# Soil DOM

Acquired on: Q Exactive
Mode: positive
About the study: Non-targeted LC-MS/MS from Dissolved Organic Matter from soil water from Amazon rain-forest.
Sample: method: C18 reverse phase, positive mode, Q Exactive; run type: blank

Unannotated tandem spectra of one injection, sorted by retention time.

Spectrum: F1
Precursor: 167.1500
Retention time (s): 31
# Product m/z,Intensity
84.9594,1.000
102.9698,0.260
120.9803,0.155
125.9855,0.032
143.9961,0.074
167.1536,0.424
END

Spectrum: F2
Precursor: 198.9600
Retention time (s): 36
# Product m/z,Intensity
90.9762,1.000
97.0074,0.166
100.0753,0.206
106.9914,0.477
116.9617,0.396
125.0019,0.872
134.9718,0.437
140.9109,0.039
148.0181,0.044
149.1507,0.037
158.0020,0.484
176.0124,0.225
180.9008,0.093
END

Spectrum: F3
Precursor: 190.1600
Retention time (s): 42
# Product m/z,Intensity
84.9595,0.251
97.0073,0.067
102.9699,0.063
106.9916,0.110
111.0230,0.070
121.0074,0.032
125.0020,0.237
139.0177,0.078
143.9962,0.059
148.9427,0.029
158.0021,0.091
166.9531,0.036
176.0128,0.060
190.1582,1.000
END

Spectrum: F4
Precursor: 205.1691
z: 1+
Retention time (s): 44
# Product m/z,Intensity
88.9681,0.024
90.9474,0.033
105.9346,0.118
113.9627,0.024
123.9449,0.078
125.9605,0.028
128.9502,0.362
146.9606,0.236
149.9394,0.075
149.9603,0.083
167.9703,0.026
181.9479,0.034
190.9954,0.089
205.1690,1.000
END

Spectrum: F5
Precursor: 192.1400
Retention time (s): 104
# Product m/z,Intensity
105.0694,0.174
128.0184,0.055
133.0641,0.608
192.1373,1.000
END

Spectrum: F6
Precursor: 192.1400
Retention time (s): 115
# Product m/z,Intensity
105.0695,0.173
128.0188,0.045
133.0642,0.679
192.1374,1.000
END

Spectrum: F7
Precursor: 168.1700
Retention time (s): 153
# Product m/z,Intensity
84.9595,1.000
85.9628,0.204
102.9698,0.301
103.9734,0.054
120.9802,0.163
121.9838,0.025
143.9961,0.056
144.9999,0.047
END

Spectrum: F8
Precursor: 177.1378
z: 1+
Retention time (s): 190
# Product m/z,Intensity
88.9681,0.038
90.9469,0.022
107.9500,0.023
112.9662,0.020
114.9812,0.027
117.9328,0.019
128.9502,0.221
130.9774,0.019
135.9444,0.077
139.1183,0.019
146.9607,0.171
153.9549,0.074
158.9596,0.024
177.1376,1.000
END

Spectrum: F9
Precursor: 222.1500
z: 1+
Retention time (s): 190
# Product m/z,Intensity
91.0538,0.038
117.0693,0.047
119.0487,0.020
119.0850,0.110
145.0641,0.175
163.0746,1.000
222.1479,0.760
END

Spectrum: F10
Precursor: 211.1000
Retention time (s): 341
# Product m/z,Intensity
95.0487,0.042
105.0330,0.590
105.0692,0.022
107.0852,0.031
149.0590,1.000
END

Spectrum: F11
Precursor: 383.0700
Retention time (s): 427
# Product m/z,Intensity
287.1160,0.018
288.1246,0.048
289.1320,0.808
303.1474,0.120
383.0739,1.000
END

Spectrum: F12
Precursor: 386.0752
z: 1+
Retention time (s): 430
# Product m/z,Intensity
288.1212,0.015
289.1295,0.078
290.1354,0.760
304.1507,0.117
386.0751,1.000
END

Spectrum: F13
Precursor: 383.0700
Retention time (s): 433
# Product m/z,Intensity
287.1176,0.015
288.1243,0.031
289.1320,0.635
303.1476,0.118
383.0739,1.000
END

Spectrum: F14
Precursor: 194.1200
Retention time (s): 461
# Product m/z,Intensity
107.0486,0.035
135.0433,0.536
194.1165,1.000
END

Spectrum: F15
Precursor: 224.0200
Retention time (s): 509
# Product m/z,Intensity
113.9632,0.041
131.9735,0.016
141.9581,0.048
148.0210,0.120
159.9685,0.050
162.0366,0.125
166.9851,0.151
167.9930,0.240
179.9928,0.021
181.0007,0.051
182.0085,0.162
190.0316,0.024
191.0392,0.026
224.0191,1.000
END

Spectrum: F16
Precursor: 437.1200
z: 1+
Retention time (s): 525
# Product m/z,Intensity
342.1694,0.029
343.1791,1.000
357.1946,0.108
437.1202,0.730
END

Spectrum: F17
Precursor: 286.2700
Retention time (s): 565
# Product m/z,Intensity
86.0582,0.193
86.0640,0.035
100.0736,0.066
104.0685,0.022
268.2621,1.000
286.2730,0.365
END

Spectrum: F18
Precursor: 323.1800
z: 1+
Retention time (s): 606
# Product m/z,Intensity
119.0852,0.028
161.0955,0.041
191.1059,0.032
203.1062,0.027
207.1007,0.057
217.1577,0.030
231.1369,0.054
235.0953,0.052
239.1267,0.091
245.1526,0.108
249.1111,0.088
291.1578,0.393
305.1731,0.337
323.1838,1.000
END

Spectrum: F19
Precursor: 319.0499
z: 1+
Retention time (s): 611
# Product m/z,Intensity
81.0446,0.015
83.0491,0.012
103.1026,0.010
109.1010,0.013
121.1001,0.012
135.1165,0.013
168.0926,0.021
185.1526,0.015
205.1003,0.025
220.1236,0.012
301.2156,0.021
304.0269,0.013
315.8708,0.010
319.0501,1.000
END

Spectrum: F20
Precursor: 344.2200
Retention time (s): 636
# Product m/z,Intensity
88.0753,1.000
106.0857,0.250
283.2614,0.505
END

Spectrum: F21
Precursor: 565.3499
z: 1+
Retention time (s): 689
# Product m/z,Intensity
89.0009,0.032
270.9767,0.037
279.1559,0.035
281.2940,0.192
282.2774,0.630
299.3040,0.180
309.3239,0.162
310.3083,0.687
327.3351,0.133
379.1884,0.141
407.2563,0.058
435.2511,1.000
477.2623,0.770
509.2880,0.139
END

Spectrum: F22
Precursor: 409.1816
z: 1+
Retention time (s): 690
# Product m/z,Intensity
89.0417,0.059
95.0851,0.046
116.0524,0.746
143.0499,0.040
172.1148,1.000
203.9379,0.036
204.0867,0.203
210.1848,0.050
243.9452,0.044
247.8912,0.033
END

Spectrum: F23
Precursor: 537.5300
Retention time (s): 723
# Product m/z,Intensity
91.0572,0.056
149.0442,0.050
167.0548,0.122
168.0548,0.035
281.0497,0.031
281.2935,0.294
282.2775,1.000
299.0599,0.276
299.3039,0.195
300.0604,0.304
344.9757,0.034
345.9759,0.040
416.0354,0.050
537.5313,0.064
END

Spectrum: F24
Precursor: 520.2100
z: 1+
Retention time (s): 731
# Product m/z,Intensity
210.1846,0.148
218.0593,0.272
232.0755,0.413
246.0901,0.142
311.0228,0.266
325.0392,0.148
339.0549,0.139
395.1146,0.171
415.1414,0.189
433.1539,0.435
438.1592,0.209
451.1639,1.000
456.1685,0.603
474.1790,0.437
END

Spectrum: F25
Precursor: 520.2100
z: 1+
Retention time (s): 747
# Product m/z,Intensity
204.0441,0.252
210.1839,0.188
211.1877,0.163
218.0592,0.373
232.0747,0.210
297.0060,0.315
311.0238,0.235
325.0383,0.186
415.1421,0.322
433.1541,0.609
438.1602,0.171
451.1638,1.000
456.1679,0.546
474.1811,0.389
END

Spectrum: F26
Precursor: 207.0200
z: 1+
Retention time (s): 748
# Product m/z,Intensity
83.0601,0.036
115.9636,1.000
116.9716,0.069
133.9741,0.321
156.9899,0.098
165.1131,0.118
165.9901,0.081
184.0009,0.126
END

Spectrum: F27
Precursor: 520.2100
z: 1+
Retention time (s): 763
# Product m/z,Intensity
182.1533,0.215
204.0434,0.304
210.1845,0.281
218.0592,0.340
297.0081,0.471
311.0231,0.272
325.0392,0.211
339.0546,0.200
415.1429,0.283
433.1528,0.743
438.1614,0.203
451.1643,1.000
456.1683,0.487
474.1788,0.244
END

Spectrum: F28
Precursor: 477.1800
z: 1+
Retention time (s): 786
# Product m/z,Intensity
264.8721,0.086
369.0801,0.057
383.0957,0.058
391.0999,0.071
393.1122,0.049
395.1330,0.060
409.1114,0.131
411.1272,0.370
413.1420,0.440
431.1531,1.000
436.1586,0.118
449.1634,0.577
454.1686,0.389
472.1803,0.093
END

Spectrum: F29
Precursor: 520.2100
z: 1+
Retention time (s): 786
# Product m/z,Intensity
218.0593,0.329
232.0746,0.167
246.0901,0.176
260.1054,0.155
297.0072,0.306
311.0222,0.199
325.0390,0.178
395.1156,0.183
415.1386,0.330
433.1516,0.770
438.1541,0.188
451.1636,1.000
456.1679,0.742
474.1786,0.438
END

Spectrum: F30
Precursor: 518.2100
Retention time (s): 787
# Product m/z,Intensity
369.0804,0.052
383.0956,0.039
391.1011,0.048
393.1163,0.055
395.1305,0.065
409.1108,0.104
411.1272,0.370
413.1426,0.449
431.1531,1.000
436.1581,0.152
449.1635,0.490
454.1689,0.465
472.1795,0.091
477.1852,0.065
END
